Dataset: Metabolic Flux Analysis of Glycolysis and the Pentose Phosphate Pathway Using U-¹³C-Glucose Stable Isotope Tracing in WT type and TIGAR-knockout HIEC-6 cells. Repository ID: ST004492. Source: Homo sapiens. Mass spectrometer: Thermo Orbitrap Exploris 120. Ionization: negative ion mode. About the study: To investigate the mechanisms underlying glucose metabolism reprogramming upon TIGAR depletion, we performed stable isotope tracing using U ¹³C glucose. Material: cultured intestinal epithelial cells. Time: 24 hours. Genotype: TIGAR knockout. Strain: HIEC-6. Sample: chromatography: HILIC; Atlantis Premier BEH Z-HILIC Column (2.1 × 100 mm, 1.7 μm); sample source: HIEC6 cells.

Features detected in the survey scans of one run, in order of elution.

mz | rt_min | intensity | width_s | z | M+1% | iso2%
547.9398 | 6.27 | 3.9e5 | 3 | 2 | 55 | -
527.9579 | 6.27 | 3.9e5 | 4 | 1 | 22 | -
111.0088 | 6.27 | 3.1e5 | 4 | - | - | -
256.8617 | 6.27 | 3.1e5 | 5 | - | - | -
415.9307 | 6.27 | 3.0e5 | 3 | - | - | -
547.4406 | 6.27 | 2.7e5 | 3 | - | - | -
536.9560 | 6.27 | 2.4e5 | 3 | 2 | 60 | -
266.9090 | 6.27 | 2.1e5 | 7 | - | - | -
198.8932 | 6.27 | 2.0e5 | 4 | - | - | -
549.9512 | 6.27 | 1.9e5 | 3 | - | - | -
563.9033 | 6.27 | 8.9e5 | 5 | - | - | -
263.4753 | 6.27 | 8.3e5 | 3 | 2 | 18 | -
565.4147 | 6.27 | 5.4e5 | 4 | 2 | 53 | -
532.9746 | 6.27 | 4.1e5 | 4 | 1 | 20 | 12
593.9978 | 6.27 | 4.1e5 | 4 | - | - | -
133.0143 | 6.27 | 3.7e5 | 9 | - | - | -
550.4482 | 6.27 | 3.3e5 | 2 | 2 | 35 | -
594.9926 | 6.27 | 2.9e5 | 2 | - | - | -
519.4815 | 6.27 | 2.8e5 | 2 | 2 | 47 | -
665.9002 | 6.27 | 2.6e5 | 7 | - | - | -
569.9259 | 6.27 | 2.4e5 | 5 | - | - | -
376.0228 | 6.27 | 2.3e5 | 4 | - | - | -
201.0255 | 6.28 | 1.1e6 | 8 | - | - | -
197.8950 | 6.28 | 7.6e5 | 2 | 1 | 16 | -
486.9589 | 6.28 | 4.2e5 | 5 | - | - | -
193.0264 | 6.28 | 4.0e5 | 2 | - | - | -
427.8514 | 6.28 | 3.3e5 | 5 | - | - | -
283.9562 | 6.28 | 2.0e5 | 4 | - | - | -
203.0230 | 6.28 | 2.0e5 | 5 | - | - | -
216.8467 | 6.28 | 2.4e5 | 5 | - | - | -
297.8203 | 6.28 | 2.0e5 | 5 | - | - | -
425.0806 | 6.29 | 7.3e5 | 3 | 1 | 17 | -
229.0466 | 6.30 | 4.5e5 | 3 | 1 | 15 | -
219.8523 | 6.30 | 2.5e5 | 11 | - | - | -
346.9824 | 6.30 | 3.4e5 | 3 | - | - | -
168.9894 | 6.30 | 3.2e5 | 11 | - | - | -
427.0873 | 6.30 | 3.0e5 | 4 | 1 | 31 | -
481.9979 | 6.30 | 2.1e5 | 4 | 1 | 42 | 30
247.0572 | 6.30 | 2.0e5 | 3 | - | - | -
136.8917 | 6.31 | 1.7e6 | 1 | - | - | -
338.0664 | 6.31 | 7.5e5 | 2 | 1 | 11 | -
317.7792 | 6.31 | 5.7e5 | 10 | - | - | -
340.0730 | 6.31 | 2.7e5 | 2 | 1 | 29 | -
216.8473 | 6.31 | 2.5e5 | 7 | - | - | -
437.9916 | 6.31 | 2.0e5 | 2 | - | - | -
216.8473 | 6.31 | 1.9e5 | 12 | - | - | -
316.7790 | 6.32 | 1.6e6 | 10 | - | - | -
117.9287 | 6.32 | 1.3e6 | 2 | - | - | -
314.7846 | 6.33 | 2.7e5 | 10 | - | - | -
216.8593 | 6.33 | 2.5e5 | 11 | - | - | -
136.8917 | 6.34 | 1.9e6 | 4 | - | - | -
132.9002 | 6.34 | 3.6e5 | 20 | - | - | -
135.8948 | 6.35 | 7.6e5 | 12 | - | - | -
96.9696 | 6.36 | 5.3e5 | 10 | - | - | -
296.8293 | 6.36 | 4.1e5 | 16 | - | - | -
402.0109 | 6.37 | 2.1e5 | 4 | - | - | -
261.0728 | 6.37 | 1.9e5 | 3 | - | - | -
277.8206 | 6.38 | 1.9e5 | 16 | - | - | -
354.0612 | 6.39 | 5.6e5 | 2 | 1 | 14 | 5
176.8953 | 6.39 | 9.1e5 | 2 | - | - | -
276.8205 | 6.39 | 7.1e5 | 17 | - | - | -
356.0679 | 6.39 | 2.5e5 | 2 | 1 | 25 | -
136.8917 | 6.40 | 2.0e6 | 3 | - | - | -
117.9287 | 6.40 | 1.6e6 | 5 | - | - | -
118.9269 | 6.40 | 4.3e5 | 3 | - | - | -
340.7960 | 6.40 | 1.9e5 | 15 | - | - | -
610.0900 | 6.41 | 1.9e5 | 3 | 1 | 18 | -
615.1068 | 6.41 | 3.3e5 | 3 | - | - | -
191.9838 | 6.42 | 5.4e5 | 1 | - | - | -
192.9114 | 6.42 | 1.0e6 | 3 | - | - | -
190.9860 | 6.43 | 2.2e5 | 15 | - | - | -
752.1016 | 6.43 | 2.7e5 | 3 | 1 | 12 | -
114.9341 | 6.44 | 7.5e5 | 8 | - | - | -
135.8948 | 6.44 | 6.8e5 | 2 | - | - | -
747.0851 | 6.44 | 3.5e5 | 3 | 1 | 22 | -
176.8953 | 6.44 | 9.5e5 | 2 | - | - | -
191.9838 | 6.45 | 5.7e5 | 2 | - | - | -
136.8917 | 6.45 | 1.9e6 | 3 | - | - | -
117.9287 | 6.46 | 1.6e6 | 4 | - | - | -
192.9114 | 6.46 | 9.7e5 | 1 | - | - | -
135.8948 | 6.46 | 7.5e5 | 5 | - | - | -
176.8953 | 6.48 | 9.3e5 | 3 | - | - | -
141.0169 | 6.48 | 7.8e5 | 9 | - | - | -
218.9583 | 6.48 | 2.1e5 | 15 | - | - | -
191.9838 | 6.49 | 6.6e5 | 3 | - | - | -
117.9287 | 6.49 | 1.6e6 | 1 | - | - | -
192.9114 | 6.50 | 9.6e5 | 4 | - | - | -
136.8917 | 6.51 | 2.0e6 | 4 | - | - | -
233.8671 | 6.51 | 2.2e5 | 9 | - | - | -
117.9287 | 6.52 | 1.7e6 | 2 | - | - | -
141.0169 | 6.52 | 8.1e5 | 3 | - | - | -
191.9838 | 6.52 | 6.0e5 | 3 | - | - | -
134.0472 | 6.52 | 2.3e5 | 28 | - | - | -
236.9712 | 6.53 | 1.1e6 | 16 | 1 | 7 | 2
141.0169 | 6.54 | 6.7e5 | 2 | 1 | 7 | -
240.8707 | 6.55 | 2.1e5 | 17 | - | - | -
176.8953 | 6.57 | 1.0e6 | 6 | - | - | -
199.8510 | 6.57 | 9.5e5 | 2 | - | - | -
316.8900 | 6.57 | 5.0e5 | 4 | 1 | 24 | 12
238.9128 | 6.57 | 2.2e5 | 16 | - | - | -
376.8567 | 6.57 | 1.9e5 | 3 | 1 | 32 | -
192.9114 | 6.58 | 1.1e6 | 12 | - | - | -
692.0518 | 6.58 | 2.2e5 | 7 | 1 | 55 | -
690.0445 | 6.59 | 2.1e5 | 7 | - | - | -
196.0364 | 6.59 | 3.5e5 | 1 | - | - | -
598.9022 | 6.59 | 2.4e5 | 8 | - | - | -
111.0088 | 6.59 | 9.8e5 | 2 | - | - | -
671.0716 | 6.59 | 9.2e5 | 3 | - | - | -
114.9493 | 6.59 | 4.4e5 | 2 | - | - | -
599.8999 | 6.60 | 2.1e5 | 6 | 1 | 60 | -
672.0777 | 6.60 | 1.2e6 | 5 | 1 | 55 | 31
539.8788 | 6.60 | 9.8e5 | 7 | 1 | 12 | -
362.9940 | 6.60 | 8.4e5 | 5 | - | - | -
195.0331 | 6.60 | 5.7e5 | 2 | - | - | -
544.8954 | 6.60 | 4.3e5 | 7 | - | - | -
538.8810 | 6.60 | 3.0e5 | 7 | - | - | -
173.0091 | 6.60 | 1.9e5 | 4 | - | - | -
307.0754 | 6.61 | 2.0e6 | 3 | 2 | 53 | -
711.0696 | 6.61 | 1.4e6 | 4 | 1 | 38 | 91
111.0088 | 6.61 | 1.1e6 | 3 | - | - | -
78.9590 | 6.61 | 9.5e5 | 3 | - | - | -
203.0866 | 6.61 | 7.3e5 | 5 | - | - | -
338.0487 | 6.61 | 7.2e5 | 3 | 1 | 13 | 11
274.0956 | 6.61 | 6.6e5 | 4 | 1 | 32 | 28
196.0365 | 6.61 | 5.7e5 | 3 | - | - | -
308.5804 | 6.61 | 4.2e5 | 3 | 2 | 27 | -
281.0375 | 6.61 | 4.0e5 | 4 | - | - | -
254.0783 | 6.61 | 3.5e5 | 3 | - | - | -
143.0462 | 6.61 | 3.1e5 | 3 | - | - | -
269.4357 | 6.61 | 2.7e5 | 5 | - | - | -
287.9210 | 6.61 | 2.4e5 | 4 | - | - | -
459.9124 | 6.61 | 2.2e5 | 5 | - | - | -
336.0331 | 6.61 | 2.0e5 | 3 | - | - | -
669.0700 | 6.61 | 1.7e6 | 5 | - | - | -
272.0889 | 6.61 | 1.5e6 | 4 | 1 | 16 | -
487.9781 | 6.61 | 1.2e6 | 4 | 1 | 25 | 27
306.0673 | 6.61 | 9.5e5 | 4 | - | - | -
633.1267 | 6.61 | 7.6e5 | 5 | 1 | 31 | -
112.0121 | 6.61 | 6.6e5 | 4 | - | - | -
402.9949 | 6.61 | 5.8e5 | 4 | - | - | -
114.9493 | 6.61 | 5.0e5 | 3 | - | - | -
307.0704 | 6.61 | 4.0e5 | 4 | 2 | 33 | -
133.0143 | 6.61 | 3.7e5 | 5 | - | - | -
335.0294 | 6.61 | 3.0e5 | 3 | - | - | -
308.0834 | 6.61 | 2.8e5 | 4 | - | - | -
340.0552 | 6.61 | 2.4e5 | 3 | - | - | -
363.9915 | 6.61 | 2.4e5 | 4 | - | - | -
564.9518 | 6.61 | 2.2e5 | 4 | - | - | -
87.0087 | 6.61 | 2.1e5 | 4 | - | - | -
364.0033 | 6.61 | 2.1e5 | 4 | 1 | 22 | 61
333.0286 | 6.62 | 7.7e5 | 4 | 2 | 43 | -
715.0841 | 6.62 | 7.2e5 | 3 | 1 | 66 | 36
635.1338 | 6.62 | 6.7e5 | 5 | 1 | 47 | -
113.0155 | 6.62 | 6.3e5 | 3 | - | - | -
159.9393 | 6.62 | 3.7e5 | 5 | - | - | -
637.1408 | 6.62 | 3.6e5 | 5 | 1 | 61 | -
114.0188 | 6.62 | 3.2e5 | 4 | - | - | -
335.0355 | 6.62 | 3.1e5 | 4 | 1 | 34 | 18
115.0222 | 6.62 | 2.9e5 | 4 | - | - | -
334.5330 | 6.62 | 2.7e5 | 3 | - | - | -
296.0634 | 6.62 | 2.7e5 | 2 | - | - | -
408.0117 | 6.62 | 2.3e5 | 4 | - | - | -
175.0159 | 6.62 | 1.9e5 | 4 | - | - | -
306.0767 | 6.62 | 6.3e5 | 4 | 1 | 12 | 76
201.0710 | 6.62 | 6.1e5 | 5 | 1 | 21 | -
128.0353 | 6.62 | 5.5e5 | 4 | - | - | -
361.9962 | 6.62 | 5.4e5 | 4 | - | - | -
483.9649 | 6.62 | 3.7e5 | 3 | 1 | 32 | -
380.9627 | 6.62 | 2.5e5 | 4 | - | - | -
669.5687 | 6.62 | 2.0e5 | 5 | - | - | -
232.9536 | 6.62 | 1.9e5 | 4 | - | - | -
675.0856 | 6.62 | 1.9e5 | 5 | 1 | 59 | -
671.0739 | 6.63 | 9.8e5 | 4 | - | - | -
274.8722 | 6.63 | 4.2e5 | 5 | - | - | -
111.0200 | 6.63 | 3.5e5 | 8 | - | - | -
197.8950 | 6.63 | 2.9e5 | 5 | - | - | -
78.9590 | 6.63 | 1.1e6 | 4 | - | - | -
334.0319 | 6.63 | 5.9e5 | 4 | - | - | -
178.8843 | 6.63 | 4.7e5 | 4 | - | - | -
365.0006 | 6.63 | 3.9e5 | 4 | 1 | 33 | -
168.9894 | 6.63 | 3.6e5 | 21 | - | - | -
334.0263 | 6.63 | 2.9e5 | 4 | - | - | -
447.0338 | 6.63 | 2.6e5 | 4 | - | - | -
442.0171 | 6.63 | 1.9e5 | 4 | - | - | -
269.9104 | 6.65 | 4.1e5 | 3 | 1 | 10 | -
200.8512 | 6.66 | 2.4e5 | 8 | - | - | -
214.8593 | 6.67 | 1.9e6 | 16 | - | - | -
199.8510 | 6.67 | 9.7e5 | 11 | - | - | -
135.8948 | 6.67 | 7.7e5 | 2 | - | - | -
317.7792 | 6.68 | 2.1e5 | 5 | - | - | -
136.8917 | 6.68 | 2.0e6 | 1 | - | - | -
316.7790 | 6.68 | 5.8e5 | 6 | - | - | -
176.8953 | 6.68 | 1.0e6 | 4 | - | - | -
135.8948 | 6.68 | 7.6e5 | 4 | - | - | -
201.0255 | 6.69 | 3.1e5 | 2 | - | - | -
141.0169 | 6.70 | 6.0e5 | 2 | - | - | -
191.9839 | 6.70 | 5.2e5 | 5 | - | - | -
99.9257 | 6.70 | 4.3e5 | 12 | - | - | -
276.8205 | 6.71 | 5.3e5 | 6 | - | - | -
132.9002 | 6.71 | 3.5e5 | 4 | - | - | -
78.9590 | 6.73 | 3.3e5 | 4 | - | - | -
292.8367 | 6.73 | 5.1e5 | 6 | - | - | -
117.9287 | 6.74 | 1.6e6 | 6 | - | - | -
158.9391 | 6.74 | 1.0e6 | 2 | - | - | -
191.9838 | 6.74 | 5.6e5 | 2 | - | - | -
201.0255 | 6.75 | 2.8e5 | 18 | - | - | -
585.0472 | 6.76 | 1.1e6 | 4 | 1 | 15 | -
132.9002 | 6.76 | 3.4e5 | 2 | - | - | -
136.8917 | 6.76 | 1.9e6 | 6 | - | - | -
176.8953 | 6.76 | 1.2e6 | 2 | - | - | -
158.9393 | 6.76 | 9.9e5 | 2 | - | - | -
141.0169 | 6.76 | 7.1e5 | 5 | - | - | -
590.0640 | 6.76 | 4.4e5 | 3 | 1 | 25 | 30
402.9949 | 6.76 | 2.2e5 | 4 | - | - | -
114.9341 | 6.77 | 8.3e5 | 2 | - | - | -
177.9031 | 6.77 | 4.1e5 | 6 | - | - | -
192.9114 | 6.78 | 1.6e6 | 4 | - | - | -
118.9269 | 6.78 | 4.7e5 | 2 | - | - | -
117.9287 | 6.79 | 1.9e6 | 3 | - | - | -
176.8953 | 6.79 | 1.4e6 | 2 | - | - | -
236.9528 | 6.79 | 8.4e5 | 4 | - | - | -
156.0779 | 6.80 | 2.7e5 | 3 | - | - | -
177.9031 | 6.80 | 5.1e5 | 2 | - | - | -
154.9474 | 6.80 | 2.8e5 | 2 | - | - | -
117.9287 | 6.81 | 2.0e6 | 1 | - | - | -
136.8917 | 6.81 | 1.5e6 | 1 | - | - | -
114.9341 | 6.81 | 8.6e5 | 4 | - | - | -
238.9128 | 6.81 | 4.3e5 | 10 | - | - | -
290.0431 | 6.81 | 5.6e5 | 7 | 1 | 10 | -
369.1980 | 6.81 | 4.1e5 | 5 | 1 | 17 | -
176.8953 | 6.82 | 1.4e6 | 2 | - | - | -
236.9528 | 6.82 | 8.5e5 | 3 | - | - | -
194.8999 | 6.82 | 2.2e5 | 8 | - | - | -
117.9287 | 6.83 | 2.0e6 | 4 | - | - | -
135.8948 | 6.83 | 5.5e5 | 3 | - | - | -
255.1075 | 6.83 | 4.2e5 | 7 | 1 | 11 | -
192.9114 | 6.84 | 1.6e6 | 5 | - | - | -
177.9031 | 6.84 | 4.6e5 | 2 | - | - | -
289.0453 | 6.84 | 3.7e5 | 7 | 1 | 10 | -
136.8917 | 6.85 | 1.7e6 | 3 | - | - | -
141.0169 | 6.85 | 7.6e5 | 5 | - | - | -
158.9391 | 6.86 | 9.8e5 | 4 | - | - | -
196.9043 | 6.86 | 4.2e5 | 12 | - | - | -
132.9002 | 6.86 | 2.8e5 | 5 | - | - | -
99.9257 | 6.86 | 3.9e5 | 3 | - | - | -
176.8953 | 6.87 | 1.5e6 | 5 | - | - | -
136.8917 | 6.87 | 1.7e6 | 2 | - | - | -
114.9341 | 6.87 | 8.7e5 | 8 | - | - | -
135.8948 | 6.87 | 5.9e5 | 2 | - | - | -
199.8510 | 6.87 | 2.6e5 | 1 | - | - | -
191.9839 | 6.87 | 5.8e5 | 5 | - | - | -
118.9269 | 6.87 | 5.3e5 | 4 | 1 | 6 | -
177.9031 | 6.87 | 4.4e5 | 2 | - | - | -
136.8917 | 6.88 | 1.7e6 | 2 | - | - | -
114.9341 | 6.88 | 7.3e5 | 2 | - | - | -
135.8948 | 6.88 | 6.8e5 | 1 | - | - | -
192.9114 | 6.90 | 1.4e6 | 3 | - | - | -
177.9031 | 6.90 | 3.9e5 | 2 | - | - | -
117.9287 | 6.90 | 1.9e6 | 9 | - | - | -
141.0169 | 6.90 | 8.1e5 | 8 | - | - | -
236.9713 | 6.91 | 1.2e6 | 111 | - | - | -
194.9012 | 6.91 | 2.1e5 | 3 | - | - | -
132.9002 | 6.92 | 3.1e5 | 5 | - | - | -
191.9839 | 6.92 | 5.6e5 | 3 | - | - | -
168.9893 | 6.93 | 3.3e5 | 3 | - | - | -
214.8593 | 6.93 | 8.2e5 | 5 | - | - | -
78.9590 | 6.93 | 2.4e5 | 9 | - | - | -
158.9391 | 6.94 | 9.0e5 | 5 | - | - | -
99.9257 | 6.94 | 4.0e5 | 3 | - | - | -
177.9031 | 6.94 | 3.5e5 | 1 | - | - | -
118.9269 | 6.95 | 4.4e5 | 2 | - | - | -
135.8948 | 6.96 | 6.8e5 | 5 | - | - | -
132.9002 | 6.96 | 3.0e5 | 2 | - | - | -
238.9688 | 6.96 | 1.9e5 | 87 | - | - | -
214.8593 | 6.96 | 8.8e5 | 1 | - | - | -
369.9250 | 6.96 | 2.0e5 | 14 | - | - | -
158.9391 | 6.97 | 8.8e5 | 1 | - | - | -
191.9839 | 6.97 | 6.3e5 | 8 | - | - | -
131.0826 | 6.97 | 2.9e5 | 5 | - | - | -
233.8671 | 6.97 | 2.0e5 | 14 | - | - | -
217.8539 | 6.98 | 2.1e6 | 10 | 1 | 7 | 4
214.8593 | 6.98 | 9.4e5 | 5 | - | - | -
118.9269 | 6.98 | 4.4e5 | 4 | - | - | -
168.9894 | 6.98 | 3.5e5 | 10 | - | - | -
141.0169 | 6.99 | 7.4e5 | 2 | - | - | -
199.8510 | 6.99 | 5.4e5 | 10 | - | - | -
136.8917 | 7.00 | 1.8e6 | 7 | - | - | -
292.8367 | 7.00 | 3.2e5 | 8 | - | - | -
218.8519 | 7.00 | 4.8e5 | 10 | - | - | -
316.7790 | 7.00 | 1.9e5 | 7 | 1 | 31 | -
276.8205 | 7.01 | 3.9e5 | 8 | - | - | -
235.9789 | 7.01 | 2.0e5 | 79 | - | - | -
141.0169 | 7.01 | 7.5e5 | 8 | - | - | -
370.9227 | 7.01 | 2.2e5 | 15 | - | - | -
145.0982 | 7.02 | 3.5e5 | 1 | - | - | -
190.9860 | 7.02 | 2.3e5 | 28 | - | - | -
136.8917 | 7.02 | 1.8e6 | 1 | - | - | -
173.1044 | 7.02 | 3.6e5 | 6 | - | - | -
137.8919 | 7.02 | 2.4e5 | 43 | - | - | -
218.9583 | 7.03 | 2.0e5 | 107 | - | - | -
176.8953 | 7.04 | 1.3e6 | 5 | - | - | -
158.9391 | 7.04 | 9.4e5 | 5 | - | - | -
192.9114 | 7.05 | 1.5e6 | 6 | - | - | -
177.9031 | 7.05 | 4.5e5 | 2 | - | - | -
136.8917 | 7.06 | 1.8e6 | 2 | - | - | -
118.9269 | 7.06 | 4.9e5 | 2 | - | - | -
132.9002 | 7.06 | 3.1e5 | 12 | - | - | -
117.9287 | 7.07 | 1.8e6 | 3 | - | - | -
284.9196 | 7.07 | 2.2e5 | 10 | - | - | -
192.9114 | 7.08 | 1.8e6 | 2 | - | - | -
321.0602 | 7.08 | 2.9e5 | 10 | - | - | -
117.9287 | 7.08 | 2.0e6 | 7 | - | - | -
176.8953 | 7.08 | 1.7e6 | 3 | - | - | -
99.9257 | 7.08 | 4.5e5 | 11 | - | - | -
177.8953 | 7.08 | 2.9e5 | 15 | - | - | -
314.9302 | 7.08 | 2.6e5 | 13 | - | - | -
191.9839 | 7.09 | 5.0e5 | 4 | - | - | -
115.9207 | 7.09 | 4.5e5 | 3 | - | - | -
322.0581 | 7.09 | 7.6e5 | 10 | - | - | -
146.1016 | 7.09 | 3.2e5 | 7 | - | - | -
192.9114 | 7.10 | 1.8e6 | 4 | - | - | -
236.9528 | 7.10 | 1.2e6 | 6 | - | - | -
135.8948 | 7.10 | 6.0e5 | 2 | - | - | -
100.9336 | 7.10 | 5.9e5 | 4 | - | - | -
154.9474 | 7.10 | 2.9e5 | 7 | - | - | -
133.0143 | 7.10 | 2.0e5 | 7 | 1 | 10 | -
408.1422 | 7.10 | 5.5e5 | 6 | 1 | 16 | -
118.9269 | 7.10 | 5.1e5 | 4 | - | - | -
227.1014 | 7.10 | 3.1e5 | 9 | - | - | -
237.9528 | 7.10 | 1.9e5 | 12 | - | - | -
78.9590 | 7.10 | 2.5e5 | 8 | - | - | -
384.0979 | 7.11 | 2.4e5 | 5 | - | - | -
262.0369 | 7.11 | 3.6e5 | 10 | - | - | -
407.1446 | 7.12 | 2.7e5 | 6 | - | - | -
177.9031 | 7.13 | 5.9e5 | 8 | - | - | -
196.9043 | 7.13 | 5.1e5 | 2 | - | - | -
194.9105 | 7.13 | 2.4e5 | 12 | - | - | -
158.9391 | 7.13 | 8.1e5 | 3 | - | - | -
238.9128 | 7.13 | 4.2e5 | 12 | - | - | -
261.0391 | 7.13 | 3.2e5 | 10 | - | - | -
118.9269 | 7.14 | 5.3e5 | 3 | - | - | -
141.0169 | 7.15 | 5.4e5 | 1 | - | - | -
236.9528 | 7.15 | 1.1e6 | 7 | - | - | -
194.9000 | 7.15 | 2.3e5 | 9 | - | - | -
201.0709 | 7.15 | 2.2e5 | 41 | - | - | -
136.8917 | 7.16 | 2.0e6 | 8 | - | - | -
135.8948 | 7.16 | 6.7e5 | 7 | - | - | -
191.9839 | 7.16 | 5.5e5 | 4 | - | - | -
141.0169 | 7.17 | 6.7e5 | 1 | - | - | -
273.8831 | 7.17 | 5.7e5 | 63 | - | - | -
194.9117 | 7.17 | 2.6e5 | 18 | - | - | -
154.9474 | 7.17 | 2.2e5 | 5 | - | - | -
274.8800 | 7.17 | 2.2e5 | 19 | - | - | -
304.9791 | 7.17 | 6.6e5 | 18 | - | - | -
114.9341 | 7.18 | 9.4e5 | 2 | - | - | -
176.8953 | 7.19 | 1.5e6 | 2 | - | - | -
141.0169 | 7.19 | 6.7e5 | 1 | - | - | -
316.8901 | 7.20 | 4.9e5 | 23 | - | - | -
117.9287 | 7.20 | 1.8e6 | 3 | - | - | -
158.9391 | 7.20 | 9.3e5 | 10 | - | - | -
114.9341 | 7.20 | 8.4e5 | 3 | - | - | -
99.9257 | 7.20 | 4.3e5 | 5 | - | - | -
168.9894 | 7.21 | 4.0e5 | 8 | - | - | -
136.8917 | 7.21 | 1.9e6 | 7 | - | - | -
176.8953 | 7.22 | 1.3e6 | 1 | - | - | -
132.9002 | 7.23 | 3.1e5 | 6 | - | - | -
135.8948 | 7.24 | 6.1e5 | 4 | - | - | -
191.9839 | 7.24 | 5.5e5 | 5 | - | - | -
168.9894 | 7.26 | 3.9e5 | 3 | - | - | -
118.9269 | 7.27 | 4.1e5 | 2 | - | - | -
117.9287 | 7.27 | 1.7e6 | 4 | - | - | -
114.9342 | 7.27 | 7.2e5 | 1 | - | - | -
132.9002 | 7.28 | 2.7e5 | 2 | - | - | -
141.0169 | 7.31 | 7.4e5 | 8 | - | - | -
145.0982 | 7.31 | 4.8e5 | 2 | - | - | -
114.9341 | 7.31 | 7.7e5 | 3 | - | - | -
191.9838 | 7.33 | 4.8e5 | 2 | - | - | -
132.9002 | 7.33 | 3.1e5 | 2 | - | - | -
114.9341 | 7.33 | 7.8e5 | 6 | - | - | -
168.9893 | 7.34 | 4.2e5 | 3 | 1 | 5 | -
136.8917 | 7.34 | 1.8e6 | 2 | - | - | -
117.9287 | 7.34 | 1.6e6 | 5 | - | - | -
192.9114 | 7.34 | 9.4e5 | 2 | - | - | -
176.8953 | 7.34 | 8.9e5 | 2 | - | - | -
199.8510 | 7.34 | 5.0e5 | 15 | - | - | -
132.9002 | 7.34 | 3.1e5 | 6 | - | - | -
158.9391 | 7.34 | 9.0e5 | 4 | - | - | -
135.8948 | 7.34 | 6.8e5 | 3 | - | - | -
145.0983 | 7.34 | 3.8e5 | 3 | - | - | -
136.8917 | 7.35 | 1.8e6 | 4 | - | - | -
192.9114 | 7.35 | 9.1e5 | 11 | - | - | -
214.8593 | 7.37 | 9.2e5 | 18 | - | - | -
217.8539 | 7.37 | 2.1e6 | 65 | - | - | -
168.9894 | 7.38 | 3.7e5 | 3 | - | - | -
158.9391 | 7.39 | 8.7e5 | 2 | - | - | -
176.8953 | 7.39 | 7.4e5 | 6 | - | - | -
141.0169 | 7.40 | 7.7e5 | 7 | - | - | -
218.8519 | 7.40 | 5.0e5 | 56 | - | - | -
276.8205 | 7.41 | 4.8e5 | 51 | - | - | -
234.8722 | 7.41 | 2.0e5 | 39 | - | - | -
